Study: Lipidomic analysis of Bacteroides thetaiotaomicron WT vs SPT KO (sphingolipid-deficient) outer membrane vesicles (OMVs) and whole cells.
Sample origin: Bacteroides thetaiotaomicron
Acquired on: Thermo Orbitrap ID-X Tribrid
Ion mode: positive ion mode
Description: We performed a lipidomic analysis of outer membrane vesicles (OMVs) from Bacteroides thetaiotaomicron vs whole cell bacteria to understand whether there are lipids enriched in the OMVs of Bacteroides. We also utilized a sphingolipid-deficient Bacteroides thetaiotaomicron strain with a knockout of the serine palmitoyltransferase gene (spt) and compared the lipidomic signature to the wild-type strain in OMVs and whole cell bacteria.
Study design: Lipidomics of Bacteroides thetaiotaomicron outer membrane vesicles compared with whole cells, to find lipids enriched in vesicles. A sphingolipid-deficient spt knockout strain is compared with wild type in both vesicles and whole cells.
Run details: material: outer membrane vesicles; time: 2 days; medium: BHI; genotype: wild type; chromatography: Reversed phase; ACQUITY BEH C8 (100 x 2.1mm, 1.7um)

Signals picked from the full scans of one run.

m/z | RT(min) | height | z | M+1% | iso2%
715.334 | 3.93 | 5.0e5 | 2 | 64 | -
235.169 | 3.94 | 7.8e5 | 1 | 14 | -
249.183 | 3.94 | 6.3e5 | 1 | 17 | -
299.162 | 3.95 | 5.9e5 | 1 | 18 | -
331.188 | 3.95 | 4.2e5 | 1 | 16 | -
302.305 | 3.97 | 6.7e7 | 1 | 20 | 2
398.226 | 3.97 | 9.2e5 | 1 | 18 | -
346.332 | 3.97 | 6.1e5 | 1 | 20 | -
758.352 | 3.97 | 4.2e5 | 2 | 70 | -
674.505 | 3.97 | 4.1e5 | 1 | 37 | 12
337.075 | 3.98 | 4.4e5 | 1 | 18 | 16
449.149 | 4.00 | 1.4e6 | 1 | 20 | 3
279.159 | 4.01 | 1.3e6 | 1 | 17 | -
284.222 | 4.01 | 6.2e5 | 1 | 17 | -
301.141 | 4.01 | 2.2e6 | 1 | 18 | -
296.256 | 4.01 | 1.5e6 | 1 | 17 | -
274.274 | 4.01 | 1.3e6 | 1 | 17 | -
256.263 | 4.01 | 4.8e5 | 1 | 21 | -
258.279 | 4.02 | 2.4e6 | 1 | 19 | 1
419.183 | 4.03 | 4.4e5 | 1 | 26 | 9
344.316 | 4.04 | 1.3e6 | 1 | 17 | -
316.321 | 4.05 | 2.3e7 | 1 | 21 | -
318.300 | 4.07 | 7.2e5 | 1 | 17 | -
328.321 | 4.08 | 1.6e7 | 1 | 22 | 2
350.267 | 4.08 | 5.2e5 | 1 | 18 | -
352.321 | 4.08 | 4.1e5 | 1 | 25 | -
267.172 | 4.09 | 5.4e5 | 1 | 13 | -
258.279 | 4.10 | 5.8e5 | 1 | 17 | -
317.324 | 4.12 | 4.8e6 | 1 | 9 | -
288.290 | 4.12 | 1.7e7 | 1 | 18 | 1
310.272 | 4.12 | 1.6e7 | 1 | 20 | 1
270.279 | 4.12 | 5.7e6 | 1 | 19 | 2
597.554 | 4.12 | 7.2e5 | 1 | 36 | 6
252.269 | 4.12 | 4.2e5 | 1 | 14 | -
284.295 | 4.13 | 7.3e5 | 1 | 17 | -
355.225 | 4.13 | 4.5e5 | 1 | 16 | -
332.331 | 4.14 | 1.1e6 | 1 | 22 | 3
286.274 | 4.15 | 7.6e5 | 1 | 20 | -
285.206 | 4.16 | 6.8e5 | - | - | -
399.251 | 4.17 | 7.4e7 | 1 | 20 | 2
457.304 | 4.17 | 3.5e6 | 1 | 20 | 2
299.162 | 4.17 | 2.9e6 | 1 | 11 | -
421.233 | 4.17 | 1.4e6 | 1 | 17 | 2
686.533 | 4.17 | 6.4e5 | 1 | 38 | 8
272.295 | 4.18 | 9.8e5 | 1 | 16 | -
310.238 | 4.18 | 9.8e5 | 1 | 19 | -
308.256 | 4.19 | 1.3e6 | 1 | 22 | -
354.298 | 4.20 | 7.3e5 | 1 | 20 | -
332.316 | 4.24 | 1.3e6 | 1 | 22 | -
357.147 | 4.24 | 5.1e5 | 1 | 16 | -
354.337 | 4.25 | 3.3e6 | 1 | 24 | 3
342.337 | 4.25 | 1.6e6 | 1 | 24 | 2
371.327 | 4.26 | 6.6e5 | 1 | 20 | -
311.219 | 4.27 | 7.1e5 | 1 | 18 | -
272.295 | 4.28 | 1.5e6 | 1 | 22 | -
254.284 | 4.28 | 9.4e5 | 1 | 21 | -
674.520 | 4.30 | 5.9e5 | 1 | 62 | -
653.406 | 4.30 | 4.4e5 | 2 | 63 | -
330.336 | 4.30 | 2.4e8 | 1 | 22 | 2
425.215 | 4.30 | 4.2e7 | 1 | 22 | 3
403.233 | 4.30 | 2.2e7 | 1 | 22 | 3
329.160 | 4.30 | 7.6e6 | 1 | 15 | 1
827.440 | 4.30 | 6.6e6 | 1 | 43 | 14
361.222 | 4.30 | 4.7e6 | 1 | 17 | 2
273.097 | 4.30 | 2.7e6 | 1 | 14 | -
441.189 | 4.30 | 1.4e6 | 1 | 22 | 8
374.363 | 4.30 | 1.3e6 | 1 | 26 | -
259.154 | 4.30 | 1.2e6 | 1 | 14 | -
217.034 | 4.30 | 1.1e6 | 1 | 10 | -
587.367 | 4.30 | 9.1e5 | 2 | 75 | -
213.076 | 4.30 | 9.0e5 | 1 | 9 | -
269.138 | 4.30 | 7.6e5 | 1 | 14 | -
631.393 | 4.30 | 6.3e5 | 2 | 54 | -
284.331 | 4.31 | 3.3e6 | 1 | 21 | -
565.353 | 4.31 | 9.9e5 | 2 | 58 | -
461.286 | 4.31 | 8.8e5 | 1 | 37 | -
609.379 | 4.31 | 6.4e5 | 2 | 98 | -
754.544 | 4.31 | 6.1e5 | 1 | 41 | -
488.358 | 4.31 | 4.6e5 | - | - | -
543.340 | 4.32 | 9.5e5 | 2 | 81 | -
704.531 | 4.32 | 8.9e5 | 1 | 44 | -
980.594 | 4.32 | 5.7e5 | 1 | 62 | -
521.327 | 4.32 | 1.1e6 | 2 | 47 | -
499.314 | 4.32 | 7.1e5 | 2 | 56 | -
477.301 | 4.32 | 4.8e5 | 2 | 64 | -
936.568 | 4.33 | 6.1e5 | 1 | 57 | 21
848.516 | 4.33 | 7.1e5 | 1 | 53 | -
892.542 | 4.33 | 6.9e5 | 1 | 50 | 15
804.490 | 4.34 | 6.6e5 | 1 | 49 | 16
760.463 | 4.34 | 6.3e5 | 1 | 46 | 12
716.437 | 4.35 | 4.8e5 | 1 | 47 | 9
302.305 | 4.37 | 2.6e7 | 1 | 20 | 2
324.287 | 4.37 | 2.4e7 | 1 | 20 | 2
284.295 | 4.37 | 8.3e6 | 1 | 20 | 1
625.586 | 4.37 | 1.8e6 | 1 | 38 | 8
266.284 | 4.37 | 6.1e5 | 1 | 20 | -
386.258 | 4.37 | 5.7e5 | 1 | 17 | -
400.274 | 4.37 | 4.4e5 | 1 | 20 | -
286.310 | 4.39 | 7.7e6 | 1 | 21 | 2
322.272 | 4.40 | 3.3e6 | 1 | 20 | -
